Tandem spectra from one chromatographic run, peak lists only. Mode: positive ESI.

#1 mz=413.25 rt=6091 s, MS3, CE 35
313.337 [1000]
331.117 [751]
295.176 [129]
129.011 [43]
395.286 [28]

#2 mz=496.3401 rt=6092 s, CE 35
184.014 [1000]
478.441 [953]
479.436 [405]
185.044 [59]

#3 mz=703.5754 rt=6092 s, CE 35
685.417 [1000]
615.518 [85]
686.091 [70]
477.144 [49]
265.121 [48]
597.368 [46]
327.359 [35]
463.143 [35]
629.898 [32]
587.391 [30]
567.038 [30]
363.071 [30]
672.701 [30]
529.733 [28]

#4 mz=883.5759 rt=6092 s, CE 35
572.336 [1000]
866.018 [940]
631.117 [396]
761.482 [333]
599.056 [248]
371.244 [231]
790.941 [208]
830.924 [200]
347.247 [190]
548.704 [190]
704.357 [186]
554.515 [179]
538.857 [139]
656.420 [135]

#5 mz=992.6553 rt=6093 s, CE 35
496.274 [1000]
478.415 [433]
497.326 [269]
679.264 [93]
713.454 [72]
479.476 [59]
680.254 [48]
468.243 [42]
715.309 [40]
510.476 [36]
726.826 [35]
944.358 [33]
681.697 [30]
885.181 [29]

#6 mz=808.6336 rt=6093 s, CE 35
496.462 [1000]
419.362 [45]
437.362 [10]

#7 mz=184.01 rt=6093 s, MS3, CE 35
85.962 [1000]
124.999 [437]
166.012 [97]
59.947 [76]
71.017 [24]

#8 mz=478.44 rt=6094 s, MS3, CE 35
419.318 [1000]
420.367 [576]
283.192 [33]
165.425 [19]

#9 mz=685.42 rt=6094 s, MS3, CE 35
502.615 [1000]
626.300 [946]
369.493 [229]
373.471 [209]
319.605 [134]
575.432 [117]
629.427 [113]
264.425 [112]
433.229 [110]
226.912 [69]
573.677 [42]

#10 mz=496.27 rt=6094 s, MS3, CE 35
478.492 [1000]
184.049 [850]

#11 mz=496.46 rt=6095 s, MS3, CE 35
419.340 [1000]
478.458 [226]
437.324 [206]

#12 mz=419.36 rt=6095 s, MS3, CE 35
403.414 [1000]
167.093 [93]
401.316 [80]
399.128 [30]
250.960 [29]
140.864 [24]
279.185 [24]
221.117 [21]
289.006 [20]
164.877 [20]
321.292 [20]
204.883 [15]
389.485 [14]
233.082 [11]

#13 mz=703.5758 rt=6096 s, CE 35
685.459 [1000]
363.178 [277]
615.509 [182]
684.816 [130]
626.392 [94]
587.380 [85]
364.072 [64]
293.013 [60]
420.406 [53]
568.104 [52]
533.145 [48]
419.379 [40]
686.388 [40]
263.288 [37]

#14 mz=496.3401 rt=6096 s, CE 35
184.016 [1000]
479.403 [745]
478.411 [553]
185.093 [136]

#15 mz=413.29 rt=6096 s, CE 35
313.301 [1000]
175.053 [119]
257.259 [48]
239.115 [38]

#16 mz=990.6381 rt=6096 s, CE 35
496.288 [1000]
478.401 [365]
497.299 [202]
679.188 [167]
510.377 [102]
479.417 [80]
680.353 [53]
932.447 [40]
683.424 [34]
511.434 [20]
711.689 [13]
713.504 [13]
973.588 [10]

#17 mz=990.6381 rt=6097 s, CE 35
496.285 [1000]
478.522 [344]
679.262 [227]
510.229 [81]
631.513 [32]
785.535 [21]
973.656 [21]
620.346 [19]
932.745 [16]
539.664 [16]
691.558 [15]
409.163 [13]
775.355 [11]

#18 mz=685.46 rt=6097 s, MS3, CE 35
373.160 [1000]
626.322 [724]
431.247 [511]
191.309 [226]
343.317 [165]

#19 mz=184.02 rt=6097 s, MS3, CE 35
85.914 [1000]
124.884 [505]
59.928 [103]
166.028 [39]
71.016 [24]
86.554 [21]

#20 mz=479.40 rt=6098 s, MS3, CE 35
420.384 [1000]
419.282 [154]
284.425 [70]
195.438 [52]
283.339 [18]
240.290 [18]

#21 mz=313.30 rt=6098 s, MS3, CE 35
94.862 [1000]
239.103 [958]
257.222 [812]
122.833 [531]
149.017 [318]
218.910 [272]
165.121 [260]
109.006 [213]
191.248 [198]
124.932 [187]
153.364 [160]
237.468 [159]
157.398 [155]
136.963 [154]

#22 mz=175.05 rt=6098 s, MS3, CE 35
100.959 [1000]
156.920 [271]
74.912 [249]

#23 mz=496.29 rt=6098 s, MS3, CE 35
478.426 [1000]
184.090 [838]
479.064 [102]

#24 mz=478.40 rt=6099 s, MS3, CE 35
419.378 [1000]

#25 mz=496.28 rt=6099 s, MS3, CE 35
184.022 [1000]
478.461 [634]

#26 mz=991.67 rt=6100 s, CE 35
496.339 [1000]
478.507 [375]
510.470 [51]
679.466 [48]
678.851 [33]
932.490 [20]
620.278 [15]
711.478 [13]
500.824 [12]
855.786 [11]

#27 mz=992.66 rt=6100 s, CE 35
496.262 [1000]
478.398 [474]
497.300 [362]
679.343 [150]
479.372 [101]
510.487 [79]
680.492 [64]
511.207 [22]
683.550 [20]
620.515 [20]
933.444 [15]
964.716 [14]
585.230 [12]
616.173 [12]

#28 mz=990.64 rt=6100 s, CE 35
537.493 [1000]
429.769 [968]
927.266 [772]
972.751 [687]
468.328 [658]
865.385 [499]
524.488 [368]
734.423 [331]
352.841 [217]
477.225 [203]
496.392 [164]
786.360 [111]

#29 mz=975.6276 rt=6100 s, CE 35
769.697 [1000]
675.458 [934]
687.351 [921]
545.639 [639]
696.235 [504]
808.165 [504]
875.400 [481]
763.326 [472]
657.913 [442]
925.452 [410]
847.433 [406]
868.734 [380]
768.322 [364]
690.477 [345]

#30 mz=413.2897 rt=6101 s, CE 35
313.309 [1000]
174.985 [130]
257.239 [60]
239.026 [44]
395.389 [23]

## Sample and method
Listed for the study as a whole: food metagenome, blank sample
Instrument: LTQ-FT (Thermo Fisher Scientific)
This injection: food: Bread; organism: food metagenome
Dataset: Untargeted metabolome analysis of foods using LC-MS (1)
